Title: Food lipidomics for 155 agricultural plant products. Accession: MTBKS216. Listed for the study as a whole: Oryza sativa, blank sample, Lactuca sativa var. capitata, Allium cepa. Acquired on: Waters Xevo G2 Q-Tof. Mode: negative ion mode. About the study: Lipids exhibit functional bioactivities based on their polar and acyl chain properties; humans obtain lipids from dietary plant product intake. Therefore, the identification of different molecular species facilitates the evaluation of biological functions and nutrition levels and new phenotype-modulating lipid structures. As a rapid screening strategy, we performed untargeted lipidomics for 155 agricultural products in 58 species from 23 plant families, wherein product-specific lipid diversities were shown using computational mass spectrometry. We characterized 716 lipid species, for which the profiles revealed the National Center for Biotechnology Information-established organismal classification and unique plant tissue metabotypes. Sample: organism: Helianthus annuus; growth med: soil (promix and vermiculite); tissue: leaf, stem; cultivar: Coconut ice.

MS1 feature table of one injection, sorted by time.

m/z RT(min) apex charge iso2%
322.716 11.03 2.6e2 - -
937.531 11.03 2.2e2 - -
137.013 11.04 1.8e2 - -
793.423 11.04 1.5e2 - -
106.044 11.05 2.3e2 - -
197.811 11.05 3.9e2 - -
670.449 11.05 3.5e2 - -
322.712 11.05 3.4e2 - -
180.842 11.06 5.7e2 - -
697.474 11.06 5.2e2 - -
699.499 11.06 2.6e2 - -
778.440 11.06 1.5e2 - -
691.431 11.07 4.2e2 - -
673.471 11.07 2.9e2 - -
136.054 11.07 2.8e2 - -
758.472 11.08 2.6e2 - -
139.050 11.08 1.9e2 - -
938.520 11.08 1.6e2 - -
672.467 11.09 6.0e2 - -
696.466 11.09 4.7e2 - -
937.539 11.09 2.6e2 - -
693.447 11.10 5.8e2 - -
144.881 11.10 3.9e2 - -
127.050 11.10 2.8e2 - -
109.042 11.10 6.6e2 - -
673.482 11.10 3.2e2 - -
670.464 11.11 4.7e2 - -
322.715 11.11 3.2e2 - -
157.931 11.11 1.6e2 - -
187.946 11.12 1.7e2 - -
195.811 11.12 1.7e2 - -
201.951 11.12 1.9e2 - -
158.977 11.12 5.7e2 - -
670.452 11.14 2.4e2 - -
937.531 11.14 2.2e2 - -
756.454 11.14 5.4e2 - -
123.055 11.14 2.2e2 - -
699.503 11.14 2.6e2 - -
187.941 11.15 1.8e2 - -
758.484 11.15 1.7e2 - -
142.883 11.16 3.6e2 - -
199.809 11.17 1.7e2 - -
696.471 11.17 4.3e2 - -
320.721 11.17 2.7e2 - -
150.066 11.17 2.3e2 - -
769.435 11.18 2.2e2 - -
158.973 11.18 6.6e2 - -
180.840 11.18 6.6e2 - -
734.462 11.18 1.6e2 - -
286.749 11.18 1.5e2 - -
694.449 11.18 3.5e2 - -
144.879 11.18 2.5e2 - -
134.896 11.18 2.0e2 - -
753.420 11.19 3.6e2 - -
124.050 11.19 1.8e2 - -
951.530 11.21 1.5e2 - -
137.009 11.21 2.0e2 - -
815.423 11.21 1.5e2 - -
106.037 11.22 2.6e2 - -
122.033 11.22 1.7e2 - -
694.463 11.22 3.4e2 - -
197.807 11.22 3.4e2 - -
146.879 11.22 2.3e2 - -
692.438 11.22 2.0e2 - -
937.538 11.22 2.0e2 - -
187.942 11.22 1.8e2 - -
142.881 11.23 3.6e2 - -
938.561 11.23 2.3e2 - -
101.932 11.23 2.4e2 - -
791.425 11.23 1.5e2 - -
139.005 11.23 1.5e2 - -
751.403 11.23 1.5e2 - -
120.053 11.24 1.6e2 - -
756.449 11.24 3.4e2 - -
698.483 11.24 1.8e2 - -
226.896 11.24 1.7e2 - -
699.503 11.24 1.6e2 - -
148.053 11.25 1.7e2 - -
106.039 11.26 1.8e2 - -
696.467 11.26 4.2e2 - -
320.716 11.26 2.3e2 - -
734.471 11.26 1.8e2 - -
691.436 11.27 3.5e2 - -
670.458 11.27 4.8e2 - -
793.429 11.27 3.4e2 - -
144.878 11.27 2.9e2 - -
182.831 11.27 2.2e2 - -
758.462 11.27 1.9e2 - -
148.051 11.28 1.8e2 - -
127.052 11.28 1.5e2 - -
224.896 11.28 1.4e2 - -
696.475 11.28 6.4e2 - -
106.041 11.28 3.9e2 - -
939.519 11.28 1.7e2 - -
694.457 11.29 4.7e2 - -
757.443 11.29 2.4e2 - -
134.035 11.29 2.2e2 - -
187.941 11.29 2.2e2 - -
123.054 11.29 2.4e2 - -
670.474 11.30 1.8e2 - -
142.880 11.31 2.1e2 - -
751.404 11.31 1.6e2 - -
142.883 11.32 2.8e2 - -
757.453 11.32 2.1e2 - -
146.965 11.32 2.3e2 - -
144.883 11.32 2.2e2 - -
187.941 11.33 1.8e2 - -
699.492 11.33 2.3e2 - -
697.493 11.34 3.5e2 - -
756.454 11.34 2.6e2 - -
694.450 11.36 4.2e2 - -
938.532 11.36 3.1e2 - -
101.932 11.36 1.8e2 - -
694.463 11.37 4.0e2 - -
780.452 11.37 2.0e2 - -
691.444 11.38 2.0e2 - -
485.286 11.38 1.8e2 - -
113.004 11.38 1.7e2 - -
729.420 11.38 2.2e2 - -
791.409 11.38 1.9e2 - -
120.054 11.38 1.5e2 - -
123.053 11.39 2.8e2 - -
739.459 11.39 2.1e2 - -
951.521 11.39 2.1e2 - -
136.050 11.40 3.2e2 - -
320.710 11.40 3.1e2 - -
187.940 11.40 1.6e2 - -
937.527 11.40 3.2e2 - -
322.703 11.40 2.5e2 - -
697.481 11.41 6.4e2 - -
699.506 11.42 1.6e2 - -
694.450 11.42 5.0e2 - -
696.469 11.42 4.8e2 - -
134.035 11.42 3.3e2 - -
137.007 11.42 1.7e2 - -
124.049 11.43 2.9e2 - -
106.038 11.43 2.2e2 - -
939.540 11.43 1.7e2 - -
101.932 11.43 1.7e2 - -
698.491 11.43 2.2e2 - -
224.900 11.43 1.6e2 - -
673.473 11.44 2.9e2 - -
144.881 11.45 2.3e2 - -
187.938 11.45 2.1e2 - -
219.847 11.45 1.5e2 - -
674.477 11.45 1.9e2 - -
320.720 11.47 2.7e2 - -
101.935 11.48 2.6e2 - -
137.028 11.48 1.5e2 - -
937.524 11.49 2.0e2 - -
197.805 11.49 2.5e2 - -
123.056 11.49 2.0e2 - -
791.423 11.49 1.6e2 - -
127.050 11.50 2.2e2 - -
123.052 11.52 1.6e2 - -
694.460 11.52 5.1e2 - -
124.056 11.52 2.2e2 - -
131.039 11.52 1.5e2 - -
320.715 11.53 4.1e2 - -
146.966 11.54 2.2e2 - -
144.881 11.54 3.0e2 - -
673.477 11.54 4.4e2 - -
691.442 11.54 3.2e2 - -
318.719 11.54 2.0e2 - -
938.558 11.54 2.0e2 - -
697.482 11.55 4.3e2 - -
694.446 11.56 5.8e2 - -
136.054 11.56 1.9e2 - -
756.442 11.56 2.8e2 - -
195.812 11.58 1.8e2 - -
137.035 11.58 1.5e2 - -
669.456 11.58 5.9e2 - -
322.714 11.58 4.8e2 - -
670.450 11.59 3.3e2 - -
672.475 11.59 5.0e2 - -
187.945 11.59 2.6e2 - -
110.037 11.60 1.8e2 - -
146.963 11.60 1.6e2 - -
951.509 11.60 2.2e2 - -
698.490 11.60 1.7e2 - -
694.456 11.61 3.1e2 - -
937.540 11.61 2.5e2 - -
669.445 11.61 5.9e2 - -
670.460 11.62 2.6e2 - -
672.466 11.63 5.8e2 - -
791.423 11.63 3.0e2 - -
778.417 11.63 1.7e2 1 -
142.880 11.63 5.1e2 - -
769.441 11.63 3.4e2 - -
106.039 11.64 2.0e2 - -
937.518 11.64 2.5e2 - -
146.962 11.65 2.9e2 - -
756.448 11.66 2.5e2 - -
320.724 11.66 1.9e2 - -
195.809 11.66 1.8e2 - -
157.050 11.66 1.6e2 - -
182.840 11.66 2.1e2 - -
136.053 11.66 2.1e2 - -
231.927 11.66 1.6e2 - -
691.434 11.67 3.5e2 - -
324.717 11.67 1.7e2 - -
158.972 11.67 6.3e2 - -
106.039 11.67 3.0e2 - -
322.718 11.67 2.8e2 - -
187.938 11.68 3.7e2 - -
694.455 11.70 4.3e2 - -
148.051 11.70 2.0e2 - -
124.050 11.71 1.8e2 - -
142.881 11.71 2.8e2 - -
123.052 11.71 2.9e2 - -
106.039 11.71 2.4e2 - -
159.976 11.71 1.6e2 - -
696.463 11.72 5.8e2 - -
691.433 11.72 4.1e2 1 -
697.481 11.73 4.9e2 - -
756.444 11.73 1.7e2 - -
146.966 11.73 2.1e2 - -
123.053 11.74 3.1e2 - -
127.053 11.74 2.4e2 - -
138.020 11.74 2.0e2 - -
937.546 11.75 2.5e2 - -
144.880 11.76 4.1e2 - -
377.282 11.76 2.3e2 - -
197.809 11.77 2.1e2 - -
322.716 11.77 2.9e2 - -
673.479 11.77 2.8e2 - -
756.441 11.78 3.2e2 - -
691.445 11.78 2.7e2 - -
142.877 11.78 2.8e2 - -
320.713 11.78 2.3e2 - -
696.474 11.78 4.9e2 - -
769.454 11.79 3.0e2 - -
197.805 11.79 2.5e2 - -
951.523 11.79 1.9e2 - -
159.975 11.79 1.9e2 - -
755.435 11.79 1.7e2 - -
146.970 11.79 1.5e2 - -
187.939 11.80 1.8e2 - -
697.481 11.80 5.0e2 - -
698.493 11.80 1.6e2 - -
134.034 11.81 2.5e2 - -
694.445 11.81 3.2e2 - -
691.449 11.82 2.5e2 - -
113.001 11.82 2.0e2 - -
952.530 11.83 1.8e2 - -
123.057 11.83 1.7e2 - -
756.450 11.84 2.6e2 - -
734.475 11.84 2.4e2 - -
937.520 11.84 2.0e2 - -
754.438 11.84 1.6e2 - -
670.451 11.84 3.4e2 - -
158.973 11.85 4.7e2 - -
146.882 11.85 4.1e2 - -
694.460 11.85 3.1e2 - -
130.043 11.86 1.8e2 - -
159.976 11.86 2.3e2 - -
204.934 11.86 1.4e2 - -
124.051 11.86 1.4e2 - -
954.540 11.87 1.5e2 - -
201.961 11.87 1.7e2 - -
142.885 11.88 2.8e2 - -
150.067 11.88 1.7e2 - -
182.837 11.88 1.9e2 - -
324.717 11.89 1.8e2 - -
195.814 11.89 2.0e2 - -
112.999 11.90 1.8e2 - -
158.977 11.90 6.0e2 - -
692.436 11.90 2.0e2 - -
136.052 11.91 1.5e2 - -
106.039 11.92 2.5e2 - -
144.886 11.92 2.4e2 - -
697.473 11.92 5.1e2 - -
694.459 11.92 4.6e2 - -
106.044 11.92 1.6e2 - -
144.881 11.93 3.0e2 - -
197.806 11.93 1.9e2 - -
937.534 11.94 2.1e2 - -
148.048 11.94 1.9e2 - -
146.961 11.94 1.9e2 - -
142.883 11.94 2.3e2 - -
699.517 11.95 1.7e2 - -
127.052 11.95 1.5e2 - -
694.450 11.95 5.3e2 - -
158.975 11.96 4.2e2 - -
120.058 11.97 1.6e2 - -
159.977 11.97 2.8e2 - -
729.429 11.97 2.0e2 - -
197.810 11.98 3.0e2 - -
952.507 11.98 2.1e2 - -
692.445 11.98 1.7e2 - -
150.064 11.99 1.7e2 - -
107.024 11.99 2.0e2 - -
123.057 12.00 3.4e2 - -
757.439 12.00 1.4e2 - -
756.454 12.00 2.8e2 - -
144.881 12.01 4.1e2 - -
699.498 12.01 2.4e2 - -
780.446 12.01 1.8e2 - -
673.477 12.02 3.7e2 - -
100.934 12.02 4.5e2 - -
673.491 12.02 4.2e2 - -
739.444 12.02 2.3e2 - -
485.288 12.02 1.9e2 - -
106.041 12.02 1.6e2 - -
127.050 12.02 1.5e2 - -
322.718 12.03 4.3e2 - -
697.490 12.03 4.5e2 - -
108.022 12.04 1.9e2 - -
937.538 12.04 5.2e2 - -
142.882 12.04 2.5e2 - -
485.280 12.04 1.8e2 - -
197.808 12.04 4.9e2 - -
696.477 12.05 5.0e2 - -
699.490 12.05 4.1e2 - -
791.414 12.05 2.1e2 - -
318.718 12.06 2.1e2 - -
146.966 12.06 2.1e2 - -
951.498 12.06 1.5e2 - -
142.881 12.06 3.4e2 - -
759.465 12.06 1.6e2 - -
123.051 12.07 2.1e2 - -
106.040 12.08 2.1e2 - -
756.436 12.09 2.4e2 - -
699.504 12.09 1.9e2 - -
669.454 12.09 6.9e2 - -
698.486 12.09 2.8e2 - -
134.035 12.09 1.8e2 - -
136.051 12.09 3.0e2 - -
951.510 12.09 1.7e2 - -
938.547 12.10 2.5e2 - -
755.453 12.10 1.7e2 - -
670.462 12.10 3.9e2 - -
182.838 12.11 2.0e2 - -
699.488 12.11 2.0e2 - -
814.390 12.11 1.7e2 - -
697.477 12.11 6.7e2 - -
322.710 12.11 2.5e2 - -
734.467 12.11 2.4e2 - -
123.055 12.11 1.9e2 - -
780.452 12.12 4.0e2 - -
157.931 12.12 2.1e2 - -
150.065 12.12 1.7e2 - -
136.050 12.13 2.0e2 - -
324.708 12.13 1.5e2 - -
694.463 12.13 4.9e2 - -
125.036 12.13 1.8e2 - -
187.940 12.14 4.0e2 - -
692.432 12.14 1.7e2 - -
107.023 12.14 1.6e2 - -
769.425 12.15 2.2e2 - -
952.501 12.16 1.7e2 - -
669.454 12.16 3.8e2 - -
123.054 12.17 3.6e2 - -
144.882 12.17 2.8e2 - -
106.040 12.18 2.8e2 - -
180.839 12.19 6.0e2 - -
670.452 12.19 2.4e2 - -
128.034 12.19 2.5e2 - -
938.540 12.19 1.8e2 - -
937.524 12.20 2.9e2 - -
322.718 12.20 2.7e2 - -
123.057 12.20 2.3e2 - -
148.050 12.20 2.2e2 - -
142.883 12.20 2.4e2 - -
669.443 12.20 6.2e2 - -
691.431 12.20 2.4e2 - -
699.498 12.20 1.7e2 - -
136.053 12.21 2.7e2 - -
101.932 12.21 2.1e2 - -
732.451 12.21 1.7e2 - -
127.050 12.21 2.5e2 - -
197.807 12.21 1.8e2 - -
137.033 12.21 1.5e2 - -
130.041 12.22 1.7e2 - -
698.480 12.22 2.4e2 - -
134.033 12.22 1.8e2 - -
670.465 12.23 3.3e2 - -
144.885 12.23 2.7e2 - -
691.445 12.23 2.3e2 - -
148.050 12.23 1.9e2 - -
121.042 12.24 1.5e2 - -
322.718 12.26 2.8e2 - -
127.051 12.26 1.8e2 - -
669.446 12.26 6.8e2 - -
734.466 12.26 2.0e2 - -
123.059 12.27 1.6e2 - -
187.940 12.27 2.3e2 - -
112.999 12.27 1.5e2 - -
673.486 12.27 3.6e2 - -
142.878 12.27 1.7e2 - -
201.960 12.27 1.5e2 - -
231.931 12.28 2.5e2 - -
754.443 12.29 1.7e2 - -
320.712 12.29 2.5e2 - -
142.881 12.30 2.7e2 - -
691.446 12.30 2.4e2 - -
707.448 12.30 2.0e2 - -
124.052 12.31 1.6e2 - -
144.884 12.31 3.3e2 - -
756.443 12.31 2.3e2 - -
